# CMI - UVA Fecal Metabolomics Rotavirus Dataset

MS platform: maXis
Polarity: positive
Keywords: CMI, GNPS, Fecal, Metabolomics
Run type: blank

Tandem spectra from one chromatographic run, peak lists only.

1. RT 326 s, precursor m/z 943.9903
#1 96.923(0.11)
#2 205.083(0.22)
#3 218.845(0.18)
#4 225.079(0.21)
#5 236.138(0.14)
#6 239.150(0.17)
#7 268.927(0.12)
#8 288.801(0.23)
#9 294.881(0.15)
#10 409.864(0.20)
#11 433.131(0.14)
#12 435.136(0.25)
#13 449.092(0.22)
#14 522.790(0.16)
#15 554.713(0.12)
#16 564.289(0.12)
#17 602.402(0.17)
#18 682.121(0.11)
#19 695.001(0.13)
#20 791.054(0.14)
#21 847.955(0.13)
#22 943.989(1.00)

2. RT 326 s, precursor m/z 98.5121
#1 79.000(0.09)
#2 85.022(0.08)
#3 87.004(0.55)
#4 88.005(0.28)
#5 88.024(0.40)
#6 91.095(0.05)
#7 96.009(1.00)
#8 97.011(0.71)

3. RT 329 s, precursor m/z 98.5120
#1 78.000(0.14)
#2 85.024(0.16)
#3 87.005(0.66)
#4 88.005(0.69)
#5 88.021(0.10)
#6 96.010(1.00)
#7 97.010(0.29)

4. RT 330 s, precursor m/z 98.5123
#1 76.019(0.06)
#2 77.001(0.13)
#3 77.999(0.12)
#4 79.016(0.12)
#5 87.005(1.00)
#6 88.004(0.12)
#7 88.024(0.80)
#8 96.010(1.00)
#9 97.009(0.41)

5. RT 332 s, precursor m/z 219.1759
#1 96.894(0.06)
#2 97.099(0.06)
#3 117.954(0.05)
#4 124.085(0.07)
#5 135.066(0.08)
#6 135.121(0.08)
#7 135.931(0.16)
#8 136.077(0.08)
#9 137.951(0.07)
#10 146.107(0.07)
#11 163.109(0.17)
#12 171.953(0.11)
#13 173.979(0.11)
#14 175.983(0.06)
#15 179.004(0.09)
#16 201.117(0.09)
#17 206.091(0.04)
#18 219.177(1.00)

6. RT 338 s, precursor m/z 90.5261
#1 87.004(0.20)
#2 88.005(0.34)
#3 88.023(1.00)
#4 89.000(0.17)

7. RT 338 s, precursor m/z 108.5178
#1 86.007(0.42)
#2 87.005(0.86)
#3 89.003(0.20)
#4 95.011(0.33)
#5 96.010(1.00)
#6 97.011(0.52)
#7 106.018(0.18)
#8 107.010(0.14)

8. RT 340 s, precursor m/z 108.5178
#1 81.066(0.10)
#2 82.996(0.16)
#3 87.004(0.52)
#4 95.013(0.15)
#5 96.010(1.00)
#6 97.006(0.24)
#7 98.958(0.12)
#8 105.020(0.21)
#9 106.016(0.30)

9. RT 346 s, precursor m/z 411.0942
#1 95.016(0.10)
#2 119.090(0.11)
#3 136.989(0.09)
#4 140.892(0.09)
#5 150.048(0.11)
#6 157.098(0.10)
#7 165.926(0.09)
#8 169.052(0.10)
#9 178.075(0.08)
#10 225.044(0.10)
#11 225.114(0.09)
#12 227.040(0.10)
#13 239.151(0.13)
#14 253.000(0.14)
#15 299.956(0.09)
#16 303.027(0.16)
#17 317.141(0.08)
#18 347.013(0.12)
#19 350.993(0.09)
#20 376.184(0.11)
#21 393.964(0.09)
#22 411.094(1.00)

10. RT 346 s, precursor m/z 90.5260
#1 74.976(0.17)
#2 79.019(0.19)
#3 87.003(0.20)
#4 88.025(1.00)

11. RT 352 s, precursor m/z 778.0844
#1 117.050(0.09)
#2 146.095(0.20)
#3 154.993(0.13)
#4 181.984(0.11)
#5 182.971(0.10)
#6 187.025(0.11)
#7 194.089(0.11)
#8 201.840(0.09)
#9 215.141(0.09)
#10 228.927(0.11)
#11 233.984(0.12)
#12 265.145(0.10)
#13 293.164(0.11)
#14 427.951(0.09)
#15 517.824(0.10)
#16 561.967(0.23)
#17 604.350(0.09)
#18 693.991(1.00)
#19 694.973(0.09)
#20 698.650(0.09)
#21 703.017(0.10)
#22 736.039(0.23)

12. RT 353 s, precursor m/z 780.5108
#1 83.086(0.09)
#2 100.947(0.10)
#3 147.083(0.10)
#4 176.113(0.10)
#5 209.117(0.11)
#6 221.134(0.10)
#7 249.132(0.15)
#8 277.216(0.18)
#9 278.224(0.13)
#10 321.248(0.14)
#11 431.975(0.12)
#12 449.971(0.10)
#13 460.023(0.12)
#14 561.977(0.21)
#15 665.692(0.11)
#16 693.996(0.75)
#17 695.004(0.10)
#18 736.032(0.11)
#19 736.543(0.13)
#20 737.036(0.18)
#21 741.067(0.09)
#22 780.517(1.00)

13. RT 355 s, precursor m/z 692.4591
#1 93.070(0.13)
#2 121.066(0.18)
#3 133.083(0.09)
#4 177.115(0.07)
#5 179.091(0.10)
#6 199.131(0.07)
#7 205.111(0.11)
#8 233.185(0.10)
#9 266.786(0.06)
#10 277.215(0.10)
#11 303.239(0.06)
#12 354.215(0.06)
#13 359.103(0.07)
#14 374.800(0.07)
#15 385.194(0.12)
#16 437.252(0.07)
#17 439.463(0.09)
#18 515.368(0.07)
#19 647.452(0.08)
#20 648.431(0.11)
#21 676.485(0.07)
#22 692.459(1.00)

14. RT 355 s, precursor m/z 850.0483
#1 175.989(0.05)
#2 243.942(0.09)
#3 246.915(0.04)
#4 319.932(0.06)
#5 431.952(0.05)
#6 543.959(0.08)
#7 675.983(0.10)
#8 676.988(0.06)
#9 736.843(0.05)
#10 808.001(1.00)
#11 808.990(0.15)
#12 809.030(0.07)
#13 850.037(0.12)

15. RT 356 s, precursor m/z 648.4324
#1 121.066(0.18)
#2 123.082(0.27)
#3 165.092(0.13)
#4 177.115(0.14)
#5 202.013(0.13)
#6 222.144(0.13)
#7 233.188(0.18)
#8 235.138(0.16)
#9 251.014(0.15)
#10 253.142(0.14)
#11 293.161(0.19)
#12 337.183(0.15)
#13 343.179(0.13)
#14 351.179(0.13)
#15 357.001(0.17)
#16 437.201(0.15)
#17 445.257(0.19)
#18 491.296(0.23)
#19 515.721(0.16)
#20 530.779(0.16)
#21 644.090(0.13)
#22 648.430(1.00)

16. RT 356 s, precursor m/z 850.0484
#1 114.004(0.05)
#2 149.948(0.05)
#3 181.957(0.05)
#4 185.949(0.05)
#5 212.918(0.06)
#6 225.928(0.05)
#7 228.910(0.13)
#8 236.960(0.05)
#9 241.949(0.05)
#10 245.937(0.12)
#11 258.966(0.06)
#12 299.926(0.12)
#13 299.953(0.05)
#14 359.940(0.06)
#15 503.971(0.05)
#16 523.967(0.06)
#17 543.972(0.06)
#18 655.967(0.09)
#19 675.987(0.29)
#20 807.927(0.07)
#21 807.999(1.00)
#22 808.986(0.09)

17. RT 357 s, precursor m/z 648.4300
#1 89.059(0.11)
#2 97.064(0.06)
#3 133.081(0.07)
#4 150.068(0.08)
#5 159.120(0.07)
#6 161.080(0.09)
#7 177.119(0.08)
#8 202.071(0.08)
#9 205.106(0.10)
#10 215.796(0.05)
#11 233.189(0.07)
#12 277.137(0.05)
#13 277.217(0.11)
#14 303.234(0.09)
#15 321.243(0.11)
#16 365.829(0.05)
#17 375.190(0.06)
#18 389.823(0.07)
#19 491.295(0.06)
#20 586.774(0.05)
#21 603.426(0.06)
#22 648.433(1.00)

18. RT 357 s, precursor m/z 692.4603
#1 82.946(0.25)
#2 112.082(0.16)
#3 133.085(0.19)
#4 147.119(0.17)
#5 161.084(0.19)
#6 162.821(0.18)
#7 191.111(0.20)
#8 205.116(0.19)
#9 233.191(0.34)
#10 259.202(0.20)
#11 262.074(0.16)
#12 268.908(0.14)
#13 277.218(0.15)
#14 335.180(0.16)
#15 419.842(0.17)
#16 420.777(0.15)
#17 443.877(0.15)
#18 467.081(0.16)
#19 479.210(0.14)
#20 635.107(0.17)
#21 648.474(0.20)
#22 692.463(1.00)

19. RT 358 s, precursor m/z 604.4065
#1 100.949(0.14)
#2 133.086(0.36)
#3 137.105(0.12)
#4 192.984(0.15)
#5 205.087(0.14)
#6 211.143(0.23)
#7 219.110(0.13)
#8 274.941(0.12)
#9 275.240(0.12)
#10 277.199(0.18)
#11 278.215(0.14)
#12 315.186(0.14)
#13 353.915(0.13)
#14 390.782(0.13)
#15 447.253(0.16)
#16 448.275(0.12)
#17 465.278(0.17)
#18 475.249(0.12)
#19 537.275(0.13)
#20 559.383(0.21)
#21 602.334(0.14)
#22 604.404(1.00)

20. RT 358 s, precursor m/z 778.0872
#1 117.054(0.13)
#2 173.997(0.13)
#3 214.953(0.17)
#4 215.968(0.13)
#5 265.834(0.14)
#6 297.934(0.23)
#7 328.968(0.11)
#8 358.955(0.14)
#9 388.100(0.12)
#10 398.910(0.16)
#11 449.954(0.21)
#12 553.627(0.18)
#13 561.980(0.12)
#14 606.123(0.11)
#15 608.146(0.12)
#16 693.987(1.00)
#17 695.012(0.15)
#18 718.662(0.20)
#19 720.699(0.13)
#20 736.038(0.30)
#21 749.431(0.14)
#22 768.415(0.12)

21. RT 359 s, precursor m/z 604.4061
#1 103.055(0.05)
#2 121.062(0.05)
#3 133.086(0.27)
#4 173.097(0.07)
#5 175.099(0.05)
#6 177.113(0.15)
#7 195.927(0.05)
#8 205.109(0.08)
#9 206.107(0.10)
#10 233.196(0.06)
#11 234.184(0.05)
#12 277.224(0.10)
#13 314.881(0.05)
#14 338.330(0.06)
#15 427.304(0.06)
#16 447.252(0.12)
#17 448.266(0.07)
#18 449.261(0.05)
#19 462.776(0.05)
#20 554.829(0.05)
#21 559.392(0.12)
#22 604.404(1.00)

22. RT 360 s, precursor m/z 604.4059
#1 111.023(0.10)
#2 133.086(0.18)
#3 134.093(0.14)
#4 147.083(0.15)
#5 167.110(0.13)
#6 177.113(0.11)
#7 205.119(0.19)
#8 207.967(0.11)
#9 235.133(0.14)
#10 249.139(0.13)
#11 277.216(0.46)
#12 278.223(0.11)
#13 279.168(0.19)
#14 310.085(0.11)
#15 421.134(0.12)
#16 427.133(0.12)
#17 447.261(0.37)
#18 448.286(0.11)
#19 448.861(0.14)
#20 492.021(0.13)
#21 559.391(0.26)
#22 604.408(1.00)

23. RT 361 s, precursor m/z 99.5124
#1 78.998(0.06)
#2 82.065(0.05)
#3 87.006(0.38)
#4 87.101(0.05)
#5 88.004(0.35)
#6 88.024(0.26)
#7 89.002(0.18)
#8 90.950(0.04)
#9 92.948(0.06)
#10 94.032(0.08)
#11 96.009(0.24)
#12 97.009(1.00)
#13 97.029(0.28)
#14 98.007(0.24)

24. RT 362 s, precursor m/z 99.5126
#1 76.932(0.05)
#2 78.989(0.06)
#3 79.002(0.07)
#4 83.998(0.12)
#5 86.966(0.09)
#6 87.004(0.38)
#7 87.958(0.04)
#8 88.004(0.70)
#9 88.023(0.33)
#10 89.001(0.09)
#11 94.028(0.06)
#12 96.011(0.14)
#13 97.010(1.00)
#14 97.029(0.20)
#15 97.127(0.05)
#16 97.878(0.04)
#17 98.008(0.08)

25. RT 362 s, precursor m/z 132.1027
#1 86.067(0.06)
#2 86.095(1.00)
#3 88.005(0.06)
#4 89.014(0.05)
#5 90.944(0.04)
#6 92.902(0.05)
#7 97.009(0.08)
#8 98.007(0.25)
#9 106.015(0.04)
#10 112.016(0.08)
#11 113.060(0.05)
#12 115.968(0.11)
#13 116.968(0.06)
#14 132.104(0.55)

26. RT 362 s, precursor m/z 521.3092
#1 118.085(0.07)
#2 121.061(0.07)
#3 156.886(0.06)
#4 168.943(0.06)
#5 171.049(0.05)
#6 179.066(0.04)
#7 204.846(0.05)
#8 219.090(0.05)
#9 251.033(0.07)
#10 295.150(0.06)
#11 321.926(0.04)
#12 325.946(0.07)
#13 369.806(0.10)
#14 371.895(0.04)
#15 373.287(0.07)
#16 414.940(0.03)
#17 422.782(0.03)
#18 456.719(0.08)
#19 507.997(0.04)
#20 514.192(0.03)
#21 516.497(0.05)
#22 521.312(1.00)

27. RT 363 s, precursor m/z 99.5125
#1 77.998(0.05)
#2 78.999(0.05)
#3 83.051(0.04)
#4 87.004(0.19)
#5 88.004(0.42)
#6 88.023(0.08)
#7 89.004(0.10)
#8 92.952(0.04)
#9 94.032(0.06)
#10 96.009(0.45)
#11 97.010(1.00)
#12 97.048(0.05)
#13 98.009(0.05)

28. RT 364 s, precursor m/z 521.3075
#1 81.030(0.07)
#2 94.071(0.10)
#3 97.072(0.07)
#4 121.971(0.07)
#5 140.894(0.08)
#6 155.019(0.07)
#7 184.890(0.08)
#8 212.961(0.08)
#9 262.881(0.13)
#10 266.838(0.10)
#11 270.931(0.07)
#12 287.831(0.09)
#13 299.071(0.08)
#14 317.018(0.10)
#15 318.840(0.10)
#16 321.032(0.08)
#17 328.914(0.09)
#18 430.749(0.09)
#19 499.081(0.09)
#20 507.530(0.08)
#21 518.349(0.07)
#22 521.307(1.00)

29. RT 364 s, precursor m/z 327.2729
#1 77.005(0.33)
#2 89.073(0.13)
#3 95.018(0.35)
#4 96.018(0.15)
#5 98.103(0.14)
#6 98.959(0.15)
#7 111.083(0.20)
#8 111.930(0.13)
#9 124.088(0.17)
#10 143.091(0.15)
#11 155.942(0.12)
#12 159.082(0.18)
#13 181.087(0.12)
#14 197.119(0.16)
#15 216.891(0.21)
#16 245.868(0.13)
#17 263.898(0.14)
#18 279.910(0.17)
#19 304.014(0.14)
#20 304.931(0.13)
#21 309.242(0.12)
#22 327.276(1.00)

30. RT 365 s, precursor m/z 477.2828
#1 100.111(0.07)
#2 109.025(0.08)
#3 110.124(0.06)
#4 126.100(0.07)
#5 132.964(0.05)
#6 139.034(0.05)
#7 155.034(0.06)
#8 174.911(0.06)
#9 179.995(0.05)
#10 231.843(0.07)
#11 249.872(0.05)
#12 251.132(0.08)
#13 381.195(0.09)
#14 385.240(0.05)
#15 387.267(0.06)
#16 407.208(0.07)
#17 408.038(0.09)
#18 419.178(0.05)
#19 432.739(0.06)
#20 442.796(0.05)
#21 446.828(0.07)
#22 477.279(1.00)
